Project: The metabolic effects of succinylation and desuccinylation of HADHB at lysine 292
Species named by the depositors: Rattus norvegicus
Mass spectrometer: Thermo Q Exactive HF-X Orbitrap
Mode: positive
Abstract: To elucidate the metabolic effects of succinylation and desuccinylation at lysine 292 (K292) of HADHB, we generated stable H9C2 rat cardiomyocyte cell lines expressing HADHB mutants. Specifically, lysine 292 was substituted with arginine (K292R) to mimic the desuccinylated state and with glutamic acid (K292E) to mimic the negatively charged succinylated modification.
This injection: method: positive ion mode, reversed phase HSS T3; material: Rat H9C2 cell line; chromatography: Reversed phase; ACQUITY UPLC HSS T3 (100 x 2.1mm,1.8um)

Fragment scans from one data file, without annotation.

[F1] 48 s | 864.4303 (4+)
244.8696  45%
256.8203  22%
283.0681  75%
302.8297  100%
304.8251  49%
360.7848  34%
362.7864  33%
374.0351  26%
418.7462  21%
420.7405  22%
476.7057  35%
478.7011  51%
480.6962  19%
536.6667  34%

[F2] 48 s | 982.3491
80.9484  90%
82.9455  29%
96.9226  59%
98.9198  20%
112.8961  32%
164.0296  18%
164.9310  24%
244.8698  75%
246.8689  22%
256.8199  21%
283.0682  100%
302.8295  69%
304.8250  44%
478.7006  20%

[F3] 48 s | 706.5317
80.9482  74%
96.9223  100%
98.9194  49%
135.0032  52%
164.9306  60%
180.9050  54%
186.9118  41%
244.8692  95%
246.8679  31%
260.8425  49%
283.0722  43%
302.8285  42%
318.8049  40%
320.8002  31%

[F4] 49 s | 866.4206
80.9482  83%
82.9452  28%
96.9224  67%
98.9193  20%
112.8959  28%
164.0291  24%
164.9306  46%
186.9117  24%
244.8692  100%
246.8681  30%
283.0672  74%
302.8288  72%
304.8242  50%
362.7854  18%

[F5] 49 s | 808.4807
80.9483  100%
82.9454  43%
96.9225  57%
98.9196  16%
112.8961  23%
164.9308  32%
186.9120  19%
198.8629  16%
244.8697  60%
246.8684  21%
256.8199  21%
283.0678  75%
302.8292  39%
304.8250  30%

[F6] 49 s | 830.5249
80.9483  100%
82.9454  37%
96.9225  36%
112.8960  20%
135.0034  16%
186.9117  18%
220.9107  19%
222.9052  15%
244.8692  64%
246.8680  19%
256.8195  19%
283.0721  40%
302.8285  42%
304.8242  24%

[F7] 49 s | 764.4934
80.9483  100%
82.9454  37%
96.9225  91%
98.9195  37%
135.0034  50%
164.9308  36%
180.9026  36%
186.9120  36%
244.8695  79%
260.8429  39%
283.0676  52%
302.8294  39%
304.8252  27%
318.8053  27%

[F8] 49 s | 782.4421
80.9483  100%
82.9453  31%
96.9225  29%
112.8959  14%
135.0033  14%
186.9118  12%
196.8633  18%
198.8625  21%
244.8689  32%
254.8249  17%
256.8192  29%
283.0719  17%
302.8283  19%
374.0334  35%

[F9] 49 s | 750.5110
80.9484  92%
82.9455  37%
96.9226  68%
98.9196  17%
120.0039  17%
164.0296  20%
164.9310  52%
186.9124  34%
244.8697  92%
246.8686  38%
260.8426  18%
283.0678  100%
302.8293  51%
304.8246  47%

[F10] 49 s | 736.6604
80.9483  100%
82.9453  33%
96.9225  22%
104.9923  25%
186.9122  21%
220.9109  22%
222.9050  17%
244.8695  56%
244.9556  18%
246.8683  18%
283.0674  20%
302.8292  27%
304.8244  20%
328.8494  16%

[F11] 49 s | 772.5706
80.9483  100%
82.9453  39%
96.9225  33%
135.0033  18%
186.9118  24%
220.9103  19%
222.9080  18%
244.8689  63%
246.8676  24%
256.8191  19%
283.0717  41%
302.8280  40%
304.8289  26%
328.8554  25%

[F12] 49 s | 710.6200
80.9483  100%
82.9453  19%
96.9224  20%
112.8960  13%
135.0034  24%
186.9122  26%
196.8640  13%
220.9108  26%
244.8695  80%
246.8681  17%
254.8255  13%
283.0673  14%
302.8291  49%
304.8246  17%

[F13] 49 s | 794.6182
80.9483  100%
82.9453  27%
96.9224  39%
104.9923  20%
135.0034  18%
186.9118  18%
220.9105  26%
222.9083  17%
244.8691  56%
244.9551  18%
246.8679  16%
283.0722  23%
302.8284  32%
304.8241  19%

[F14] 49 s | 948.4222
80.9483  100%
82.9453  43%
96.9225  76%
98.9195  26%
112.8960  39%
135.0033  32%
186.9118  19%
244.8696  76%
246.8682  24%
256.8197  22%
283.0677  78%
302.8293  52%
304.8249  41%
386.8085  22%

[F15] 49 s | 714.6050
80.9483  100%
82.9453  43%
96.9225  33%
104.9923  21%
164.9310  20%
186.9122  40%
222.9050  19%
244.8696  98%
246.8683  40%
283.0678  51%
302.8294  49%
304.8249  47%
328.8503  38%
386.8086  25%

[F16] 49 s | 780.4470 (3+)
196.8639  65%
198.8629  45%
244.8696  75%
244.9554  52%
254.8257  92%
256.8198  100%
283.0678  74%
302.8291  63%
304.8247  29%
372.0233  40%
372.7409  35%
374.0345  88%
430.6964  36%
723.0650  32%

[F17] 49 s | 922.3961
80.9484  100%
82.9454  33%
96.9226  63%
98.9196  25%
112.8961  33%
135.0036  32%
164.0297  20%
164.9309  18%
244.8699  84%
246.8687  22%
256.8203  17%
283.0679  61%
302.8295  70%
304.8253  33%

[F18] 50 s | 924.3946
80.9484  100%
82.9455  36%
96.9226  74%
98.9197  28%
104.9925  20%
112.8962  31%
135.0037  34%
164.0298  22%
164.9312  21%
244.8699  90%
246.8688  26%
283.0682  78%
302.8295  69%
304.8251  48%

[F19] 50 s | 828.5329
80.9483  100%
82.9454  28%
84.0817  18%
96.9225  34%
98.9195  16%
112.8959  21%
129.1017  18%
135.0033  26%
220.9104  23%
244.8689  53%
256.8192  21%
283.0716  26%
302.8281  39%
304.8239  18%

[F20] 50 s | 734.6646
80.9483  100%
82.9454  21%
96.9225  22%
98.9195  13%
104.9923  23%
135.0033  23%
186.9117  22%
220.9103  30%
244.8689  54%
244.9550  20%
246.8676  15%
283.0716  15%
302.8279  34%
304.8289  15%

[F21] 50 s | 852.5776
80.9483  100%
82.9454  29%
96.9225  36%
98.9196  17%
104.9923  17%
112.8959  19%
135.0034  26%
220.9107  26%
244.8693  50%
244.9555  17%
256.8199  17%
283.0673  26%
302.8286  31%
304.8243  18%

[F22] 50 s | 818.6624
80.9483  100%
82.9454  32%
96.9225  54%
98.9195  18%
104.9923  25%
112.8959  22%
135.0033  25%
186.9118  18%
220.9105  23%
244.8688  59%
244.9550  26%
283.0719  22%
302.8279  31%
304.8236  20%

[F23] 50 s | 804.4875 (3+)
196.8640  35%
198.8626  30%
220.9105  45%
222.9089  22%
244.8692  77%
244.9554  31%
254.8255  53%
256.8196  67%
283.0725  74%
302.8288  100%
304.8244  50%
360.7903  27%
476.7044  23%
478.6998  32%

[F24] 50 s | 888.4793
80.9484  100%
82.9454  34%
96.9226  58%
98.9197  23%
112.8962  29%
135.0035  38%
164.0294  21%
186.9123  18%
244.8698  76%
246.8683  24%
256.8203  24%
283.0679  49%
302.8297  60%
304.8249  30%

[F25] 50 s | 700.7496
80.9483  100%
82.9454  24%
96.9225  32%
104.9923  41%
135.0033  22%
186.9120  32%
220.9107  26%
222.9083  13%
244.8693  76%
244.9554  33%
246.8680  15%
302.8287  36%
304.8241  16%
326.8742  15%

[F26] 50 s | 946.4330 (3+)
220.9108  30%
244.8696  61%
256.8196  40%
283.0674  88%
302.8292  100%
304.8247  55%
360.7833  31%
362.7856  32%
444.7719  40%
476.7043  27%
478.7008  47%
502.7285  31%
524.7096  28%
536.6648  30%

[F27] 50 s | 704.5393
80.9482  88%
82.9453  43%
96.9224  100%
98.9195  31%
104.9922  29%
135.0033  54%
164.9307  29%
180.9050  30%
186.9119  44%
244.8692  88%
246.8680  35%
260.8427  39%
302.8285  38%
318.8048  32%

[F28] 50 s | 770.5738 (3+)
196.8643  24%
198.8630  24%
220.9108  52%
222.9054  32%
244.8697  85%
244.9519  30%
254.8217  31%
256.8201  51%
283.0679  47%
302.8295  100%
304.8249  52%
360.7845  25%
386.8090  30%
478.7003  29%

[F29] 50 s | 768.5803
80.9483  100%
82.9454  23%
96.9225  36%
98.9196  17%
112.8959  21%
135.0033  40%
186.9118  20%
220.9106  26%
244.8690  63%
246.8678  18%
254.8251  17%
283.0717  21%
302.8281  41%
304.8240  19%

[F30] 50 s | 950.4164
80.9483  100%
82.9454  37%
96.9225  83%
98.9195  31%
112.8960  40%
135.0035  45%
191.0396  24%
244.8695  76%
246.8686  29%
283.0678  76%
302.8295  48%
304.8243  47%
328.8495  26%
386.8085  25%

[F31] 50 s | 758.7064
80.9484  100%
82.9455  23%
96.9227  38%
104.9925  31%
112.8962  19%
135.0036  28%
186.9125  19%
220.9079  26%
244.8700  58%
244.9521  32%
246.8687  14%
283.0683  17%
302.8296  28%
304.8251  15%

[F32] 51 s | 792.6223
80.9483  100%
82.9453  21%
96.9225  38%
98.9195  15%
104.9923  14%
112.8959  16%
135.0033  31%
186.9119  16%
220.9105  30%
244.8693  50%
244.9551  18%
283.0721  17%
302.8284  35%
304.8236  15%

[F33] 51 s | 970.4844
80.9482  100%
82.9453  33%
96.9224  59%
98.9195  22%
112.8959  31%
135.0032  30%
220.9107  22%
244.8692  60%
246.8685  19%
256.8196  22%
271.9630  16%
283.0674  44%
302.8287  45%
304.8246  26%

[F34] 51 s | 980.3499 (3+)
244.8700  49%
254.8218  21%
256.8204  32%
283.0682  94%
299.0414  21%
302.8298  100%
304.8252  56%
360.7845  39%
362.7868  33%
420.7396  22%
476.7062  37%
478.7010  50%
536.6661  32%
594.6124  22%

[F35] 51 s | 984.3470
80.9483  100%
82.9454  36%
96.9225  97%
98.9196  34%
112.8960  39%
135.0035  31%
244.8696  96%
246.8683  32%
283.0677  98%
302.8294  87%
304.8248  67%
362.7854  23%
478.7006  24%
480.6965  21%

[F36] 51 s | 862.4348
80.9484  100%
82.9455  28%
96.9226  56%
98.9196  24%
112.8962  34%
135.0036  50%
164.0298  20%
244.8697  98%
246.8682  21%
260.8436  20%
283.0679  44%
302.8295  85%
304.8250  35%
360.7849  24%

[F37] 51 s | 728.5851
80.9483  76%
82.9454  36%
96.9225  100%
98.9196  37%
135.0034  37%
186.9123  32%
244.8696  79%
246.8686  25%
260.8429  48%
283.0677  40%
302.8292  38%
304.8248  28%
318.8059  28%
320.8007  22%

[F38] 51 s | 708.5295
80.9484  90%
96.9226  49%
98.9196  32%
135.0036  60%
164.9310  26%
180.9030  33%
186.9123  36%
244.8698  100%
246.8685  25%
260.8434  36%
283.0681  26%
302.8295  57%
304.8247  26%
320.8009  24%

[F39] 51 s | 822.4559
80.9483  90%
82.9453  32%
96.9224  100%
98.9195  37%
112.8959  27%
120.0036  19%
135.0033  50%
244.8695  57%
246.8684  20%
260.8428  19%
283.0680  33%
302.8292  34%
304.8246  25%
318.8052  19%

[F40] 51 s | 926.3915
80.9485  100%
82.9455  35%
96.9227  76%
98.9198  27%
112.8962  33%
135.0037  27%
244.8699  98%
246.8688  42%
256.8203  22%
283.0682  72%
302.8298  76%
304.8252  72%
362.7871  21%
478.7000  20%

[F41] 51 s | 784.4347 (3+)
196.8637  35%
198.8625  60%
200.8586  22%
244.8693  60%
254.8253  45%
256.8197  100%
258.8193  65%
260.8432  22%
283.0673  35%
302.8287  70%
304.8244  32%
318.8063  33%
374.7338  25%
432.6885  30%

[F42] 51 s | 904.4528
80.9483  100%
82.9454  41%
96.9226  93%
98.9196  38%
112.8962  30%
135.0035  43%
244.8696  68%
246.8686  22%
260.8424  26%
283.0678  74%
302.8292  44%
304.8253  29%
318.8064  25%
328.8492  25%

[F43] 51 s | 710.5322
80.9483  100%
82.9454  17%
96.9225  19%
98.9195  12%
135.0034  22%
180.9026  12%
186.9120  25%
196.8640  15%
220.9109  24%
244.8696  89%
246.8683  18%
254.8254  13%
302.8293  57%
304.8249  20%

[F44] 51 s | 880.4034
80.9483  100%
82.9454  36%
96.9225  97%
98.9194  38%
112.8961  39%
135.0034  56%
244.8696  95%
246.8688  27%
260.8427  48%
283.0675  49%
302.8292  64%
304.8246  33%
318.8062  44%
320.8007  27%

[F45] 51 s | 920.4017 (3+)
244.8697  46%
254.8220  28%
256.8202  28%
283.0682  61%
299.0414  19%
302.8294  100%
304.8254  34%
360.7845  35%
362.7867  19%
418.7462  20%
476.7055  37%
478.7015  34%
534.6701  21%
536.6649  23%

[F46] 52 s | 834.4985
80.9482  100%
82.9453  40%
96.9224  72%
98.9194  25%
112.8958  35%
135.0032  68%
186.9116  20%
191.0390  20%
244.8692  48%
246.8676  26%
283.0672  46%
302.8287  28%
304.8243  29%
328.8497  27%

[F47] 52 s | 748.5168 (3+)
164.0296  17%
164.9310  18%
198.8629  19%
244.8698  81%
246.8684  23%
256.8202  34%
258.8156  17%
283.0679  60%
302.8295  100%
304.8250  66%
360.7846  26%
362.7864  28%
420.7400  21%
478.7009  33%

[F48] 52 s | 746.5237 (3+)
196.8643  20%
198.8631  17%
220.9112  22%
244.8698  73%
254.8217  27%
256.8201  40%
283.0682  33%
302.8295  100%
304.8250  36%
360.7841  32%
362.7861  19%
418.7444  18%
476.7052  23%
478.7001  26%

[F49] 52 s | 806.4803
80.9483  100%
82.9453  34%
96.9224  28%
164.9308  14%
196.8638  15%
198.8626  18%
220.9107  14%
244.8694  51%
246.8682  14%
254.8256  15%
256.8198  25%
283.0675  33%
302.8291  37%
304.8245  24%

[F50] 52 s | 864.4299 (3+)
244.8698  54%
246.8688  13%
256.8203  19%
283.0681  35%
302.8295  100%
304.8249  48%
360.7842  32%
362.7858  25%
418.7455  19%
420.7398  18%
476.7050  28%
478.7005  47%
480.6961  17%
536.6654  26%

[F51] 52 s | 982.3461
80.9483  83%
82.9453  29%
96.9224  51%
98.9195  19%
112.8960  24%
244.8693  95%
246.8683  27%
256.8196  27%
283.0675  69%
302.8289  100%
304.8250  61%
360.7913  21%
362.7865  22%
478.7010  30%

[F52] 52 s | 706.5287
80.9483  55%
96.9225  100%
98.9195  47%
135.0034  48%
164.9307  45%
180.9053  58%
186.9121  34%
244.8696  81%
246.8681  28%
260.8432  58%
302.8291  40%
304.8246  28%
318.8053  45%
320.8006  35%

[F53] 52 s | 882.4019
80.9482  92%
82.9453  31%
96.9225  89%
98.9195  37%
112.8959  39%
135.0034  44%
180.9026  29%
244.8695  100%
260.8427  47%
283.0675  49%
302.8294  71%
304.8245  40%
318.8054  45%
320.8006  36%

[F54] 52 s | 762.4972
80.9484  95%
82.9454  34%
96.9226  100%
98.9196  30%
135.0035  23%
180.9029  25%
186.9124  21%
244.8698  68%
246.8687  21%
260.8432  36%
283.0680  20%
302.8294  36%
304.8247  20%
318.8056  35%

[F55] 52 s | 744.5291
80.9483  100%
82.9454  19%
96.9225  30%
98.9196  14%
112.8960  19%
135.0034  26%
164.9307  18%
186.9119  17%
196.8638  22%
220.9106  15%
244.8692  59%
254.8250  24%
256.8196  18%
302.8286  45%

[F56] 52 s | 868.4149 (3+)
244.8690  66%
246.8680  27%
256.8193  17%
283.0722  56%
302.8284  100%
304.8242  98%
360.7903  23%
362.7852  47%
364.7817  17%
420.7478  26%
478.6994  49%
480.6951  48%
536.6632  18%
538.6586  33%

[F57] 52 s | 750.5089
80.9484  76%
82.9454  34%
96.9226  36%
164.0295  16%
164.9309  38%
186.9121  20%
198.8630  14%
244.8697  100%
246.8685  39%
256.8200  16%
283.0678  61%
302.8295  56%
304.8250  58%
362.7867  18%

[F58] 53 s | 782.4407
80.9483  100%
82.9454  32%
96.9224  17%
112.8959  8%
138.9067  12%
196.8633  21%
198.8623  27%
244.8688  17%
254.8247  22%
256.8192  37%
258.8188  13%
283.0713  8%
302.8279  11%
314.7780  8%

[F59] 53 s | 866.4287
80.9482  57%
82.9453  20%
96.9224  37%
112.8959  15%
164.9307  24%
186.9117  15%
244.8694  100%
246.8680  33%
283.0673  35%
302.8288  74%
304.8245  59%
360.7915  19%
362.7860  20%
478.7006  18%

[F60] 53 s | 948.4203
80.9483  100%
82.9454  35%
96.9225  53%
112.8960  27%
191.0393  21%
244.8695  80%
246.8681  31%
256.8192  25%
283.0676  48%
302.8293  64%
304.8249  60%
328.8506  37%
386.8084  42%
444.7740  25%

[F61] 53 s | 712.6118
80.9483  100%
82.9453  30%
104.9924  13%
186.9122  28%
198.8629  13%
220.9108  20%
222.9052  14%
244.8697  100%
246.8685  27%
256.8201  17%
302.8294  57%
304.8249  33%
328.8509  23%
386.8087  17%

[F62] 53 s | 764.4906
80.9483  83%
82.9454  32%
96.9225  100%
98.9195  40%
135.0036  23%
164.9308  30%
180.9028  44%
244.8695  69%
260.8431  47%
283.0675  29%
302.8293  38%
304.8242  28%
318.8056  39%
320.8010  27%

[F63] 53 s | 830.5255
80.9484  100%
82.9454  34%
96.9226  26%
112.8961  20%
198.8632  18%
220.9109  20%
222.9053  16%
244.8698  62%
246.8683  19%
256.8202  24%
283.0679  28%
302.8295  43%
304.8252  28%
328.8508  21%

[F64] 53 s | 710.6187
80.9483  100%
82.9453  17%
96.9225  20%
180.9027  13%
186.9121  25%
196.8640  14%
220.9110  26%
244.8695  88%
246.8686  17%
254.8255  14%
256.8199  13%
302.8292  61%
304.8247  21%
360.7848  13%

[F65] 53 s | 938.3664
80.9482  85%
82.9453  30%
96.9223  100%
98.9193  35%
112.8959  28%
135.0033  18%
244.8693  74%
260.8424  41%
283.0721  43%
299.0458  20%
302.8282  66%
304.8245  37%
318.8053  45%
320.8008  25%

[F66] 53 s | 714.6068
80.9485  90%
82.9455  41%
164.9311  19%
186.9122  35%
191.0397  18%
244.8697  100%
246.8684  39%
283.0676  31%
288.8604  22%
302.8293  50%
304.8247  50%
328.8507  62%
386.8086  39%
444.7729  21%

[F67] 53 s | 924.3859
80.9484  71%
82.9454  27%
96.9225  35%
112.8961  17%
164.9310  21%
244.8697  100%
246.8685  32%
256.8200  25%
283.0680  47%
302.8295  99%
304.8249  61%
360.7843  21%
362.7864  22%
478.7009  23%

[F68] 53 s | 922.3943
80.9482  81%
82.9453  25%
96.9224  34%
112.8958  20%
198.8625  17%
244.8693  97%
246.8680  21%
254.8258  18%
256.8197  29%
283.0676  38%
302.8287  100%
304.8243  46%
360.7910  23%
478.7010  24%

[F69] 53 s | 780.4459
80.9483  100%
82.9453  22%
96.9225  14%
112.8959  12%
138.9067  13%
164.9306  9%
196.8636  28%
198.8625  21%
244.8691  10%
254.8250  31%
256.8194  31%
283.0722  8%
314.7796  7%
372.7393  8%

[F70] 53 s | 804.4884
80.9483  100%
82.9454  27%
96.9225  26%
98.9196  16%
112.8960  13%
196.8640  21%
198.8628  17%
220.9107  15%
244.8693  38%
254.8255  23%
256.8197  27%
283.0725  16%
302.8286  33%
304.8239  11%

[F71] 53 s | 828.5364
80.9483  100%
82.9454  24%
96.9225  27%
98.9196  15%
112.8960  19%
196.8639  15%
198.8626  14%
220.9105  20%
244.8693  51%
254.8250  15%
256.8198  21%
283.0674  15%
302.8287  44%
304.8240  18%

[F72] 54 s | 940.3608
80.9482  80%
82.9454  22%
96.9224  100%
98.9195  42%
112.8959  36%
180.9051  22%
244.8694  83%
260.8429  52%
283.0673  56%
299.0416  21%
302.8292  64%
304.8248  39%
318.8052  52%
320.8004  42%

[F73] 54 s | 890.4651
80.9485  100%
82.9455  35%
96.9227  47%
112.8962  24%
186.9123  17%
191.0398  30%
244.8699  76%
246.8688  28%
256.8202  18%
283.0683  63%
302.8297  55%
304.8254  49%
328.8512  30%
386.8094  32%

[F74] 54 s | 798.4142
80.9483  66%
82.9453  24%
96.9225  100%
98.9196  36%
112.8962  13%
214.0058  10%
244.8695  22%
256.8196  14%
271.9632  14%
272.7933  14%
283.0673  13%
302.8283  14%
304.8244  12%
328.8491  10%

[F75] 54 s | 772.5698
80.9485  100%
82.9455  40%
96.9226  21%
186.9123  20%
198.8632  19%
220.9079  19%
244.8701  71%
246.8690  25%
256.8204  22%
283.0681  34%
302.8297  45%
304.8252  35%
328.8512  42%
386.8098  32%

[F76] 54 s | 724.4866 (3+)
164.9306  21%
196.8632  43%
198.8628  55%
244.8696  58%
254.8251  53%
256.8199  100%
258.8198  43%
260.8429  32%
283.0677  55%
302.8289  43%
318.8055  33%
372.7402  20%
374.0351  37%
374.7343  24%

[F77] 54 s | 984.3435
80.9485  80%
82.9455  35%
96.9227  53%
112.8962  23%
244.8699  95%
246.8688  35%
256.8203  28%
283.0685  86%
302.8297  100%
304.8253  77%
360.7852  23%
362.7865  28%
478.7015  35%
480.6985  25%

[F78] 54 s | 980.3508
80.9483  81%
82.9453  21%
96.9224  39%
112.8959  20%
196.8641  19%
244.8694  80%
254.8259  21%
256.8198  29%
283.0674  54%
302.8289  100%
304.8246  40%
360.7909  24%
476.7043  20%
478.7001  25%

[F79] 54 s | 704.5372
80.9483  46%
96.9226  100%
98.9196  30%
120.0039  20%
164.9309  29%
180.9029  45%
186.9123  18%
244.8697  52%
260.8434  46%
283.0681  15%
302.8294  30%
318.8057  43%
320.8007  15%
355.9486  15%

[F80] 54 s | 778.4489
80.9483  100%
82.9454  19%
96.9225  19%
112.8960  16%
138.9068  15%
164.9305  13%
196.8635  31%
198.8626  14%
244.8696  10%
254.8251  40%
256.8193  21%
283.0721  16%
312.7802  8%
328.8497  8%

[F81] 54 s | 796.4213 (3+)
196.8636  47%
198.8628  50%
244.8695  82%
254.8253  79%
256.8199  100%
270.7971  88%
271.9636  76%
272.7935  77%
283.0678  78%
302.8292  88%
304.8250  79%
386.8064  45%
388.7104  53%
446.6722  53%

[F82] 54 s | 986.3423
80.9483  93%
82.9454  34%
96.9226  78%
98.9195  26%
112.8960  45%
169.9849  29%
244.8696  82%
246.8682  46%
256.8206  23%
283.0679  100%
302.8295  77%
304.8249  91%
362.7864  29%
480.6964  30%

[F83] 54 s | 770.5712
80.9482  100%
82.9453  25%
96.9224  18%
186.9118  15%
196.8639  14%
220.9104  23%
244.8695  62%
246.8679  15%
256.8196  20%
283.0675  20%
302.8289  40%
304.8241  21%
328.8501  17%
386.8093  13%

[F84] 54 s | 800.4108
80.9483  73%
82.9454  23%
96.9225  100%
98.9196  47%
112.8961  16%
196.8634  13%
214.0057  10%
244.8695  18%
254.8256  14%
256.8199  14%
271.9625  10%
272.7929  13%
283.0672  15%
302.8291  12%

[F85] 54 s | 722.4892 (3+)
164.9309  32%
180.9028  23%
196.8626  54%
198.8626  50%
244.8696  29%
254.8255  88%
256.8199  100%
260.8427  23%
283.0675  51%
302.8290  23%
318.8055  24%
333.9080  23%
372.7403  29%
374.0349  32%

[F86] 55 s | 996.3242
80.9485  80%
82.9455  28%
96.9226  100%
98.9197  36%
112.8962  30%
120.0039  20%
244.8699  64%
260.8433  38%
283.0682  59%
299.0412  24%
302.8297  70%
304.8255  32%
318.8059  49%
320.8008  24%

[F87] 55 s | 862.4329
80.9484  81%
82.9455  20%
96.9227  39%
98.9197  22%
112.8961  20%
164.0296  18%
164.9309  19%
244.8700  100%
254.8220  19%
256.8201  22%
283.0681  33%
302.8296  99%
304.8250  32%
360.7845  26%

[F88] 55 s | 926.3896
80.9484  70%
82.9454  31%
96.9226  44%
112.8960  21%
164.9307  21%
244.8698  100%
246.8685  44%
256.8201  22%
283.0680  75%
302.8294  88%
304.8250  81%
362.7867  27%
478.7014  24%
480.6962  21%

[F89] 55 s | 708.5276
80.9484  93%
96.9226  70%
98.9197  44%
164.9310  43%
180.9030  65%
186.9124  30%
244.8699  100%
246.8686  29%
260.8432  50%
283.0679  38%
302.8297  57%
304.8249  31%
318.8058  30%
320.8016  42%

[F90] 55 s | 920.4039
80.9483  100%
82.9453  23%
96.9224  51%
98.9195  27%
112.8960  28%
196.8637  26%
244.8695  78%
254.8254  29%
256.8197  31%
283.0676  53%
302.8290  85%
304.8250  20%
360.7904  22%
476.7044  18%

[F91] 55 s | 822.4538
80.9484  69%
82.9454  26%
96.9226  100%
98.9197  42%
112.8962  23%
120.0039  22%
180.9031  14%
244.8701  33%
260.8436  19%
283.0679  34%
299.0407  16%
302.8297  23%
304.8254  13%
318.8064  18%
